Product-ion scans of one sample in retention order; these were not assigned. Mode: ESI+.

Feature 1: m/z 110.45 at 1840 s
++++ [> 60 %]: [57.934]
+++ [25–60 %]: [59.930]
++ [5–25 %]: [58.064; 59.071; 62.928; 72.934; 72.937; 98.960]
+ [≤ 5 %]: [71.927; 71.930]

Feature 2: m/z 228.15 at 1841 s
++++ [> 60 %]: [55.051; 55.053; 77.040; 81.069; 91.052; 93.069; 105.066; 115.962; 119.085; 145.101]

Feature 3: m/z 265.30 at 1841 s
++++ [> 60 %]: [241.158]
+++ [25–60 %]: [226.136; 259.168]
++ [5–25 %]: [129.070; 157.101; 185.094; 198.138; 211.112; 213.163; 242.160]

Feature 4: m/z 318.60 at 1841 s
++++ [> 60 %]: [312.360]
++ [5–25 %]: [60.080; 60.082; 313.351; 313.366]
+ [≤ 5 %]: [57.069; 317.055; 317.068]

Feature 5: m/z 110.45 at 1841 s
++++ [> 60 %]: [57.934]
+++ [25–60 %]: [59.930]
++ [5–25 %]: [58.064; 62.928; 72.936; 98.960]
+ [≤ 5 %]: [59.072; 61.927; 64.926; 71.928]

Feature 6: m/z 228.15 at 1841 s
++++ [> 60 %]: [55.052; 57.068; 57.070; 77.037; 79.054; 91.051; 91.055; 93.069; 105.068; 115.962]

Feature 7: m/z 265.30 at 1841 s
++++ [> 60 %]: [241.158]
+++ [25–60 %]: [226.134; 259.168]
++ [5–25 %]: [157.099; 183.113; 185.093; 185.096; 198.138; 211.110; 242.160]

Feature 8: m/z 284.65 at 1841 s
++++ [> 60 %]: [57.068; 79.052; 107.083; 115.961; 133.099; 134.095; 202.863; 202.869; 215.887; 282.219]

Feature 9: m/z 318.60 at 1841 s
++++ [> 60 %]: [312.363]
+++ [25–60 %]: [313.364]
++ [5–25 %]: [60.080; 69.069; 313.369; 313.381]
+ [≤ 5 %]: [57.068; 115.964; 317.058]

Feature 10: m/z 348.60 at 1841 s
++++ [> 60 %]: [105.069; 338.207; 338.212]
+++ [25–60 %]: [105.072; 115.964; 233.138; 326.963; 338.218; 341.090; 341.095]

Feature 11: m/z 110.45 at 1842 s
++++ [> 60 %]: [57.934]
+++ [25–60 %]: [59.930]
++ [5–25 %]: [58.064; 59.072; 62.928; 71.928; 72.936; 98.960]
+ [≤ 5 %]: [64.926; 83.938]

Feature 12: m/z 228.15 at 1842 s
++++ [> 60 %]: [55.052; 77.037; 77.040; 79.051; 79.054; 91.052; 93.069; 105.066; 131.082]
+++ [25–60 %]: [115.962]

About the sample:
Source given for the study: Water
Study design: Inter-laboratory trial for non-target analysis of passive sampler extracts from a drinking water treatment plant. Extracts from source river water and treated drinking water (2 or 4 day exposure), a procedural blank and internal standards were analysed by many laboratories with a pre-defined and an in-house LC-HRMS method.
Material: drinking water passive sampler extract
Method: in-house method, reversed-phase LC-HRMS
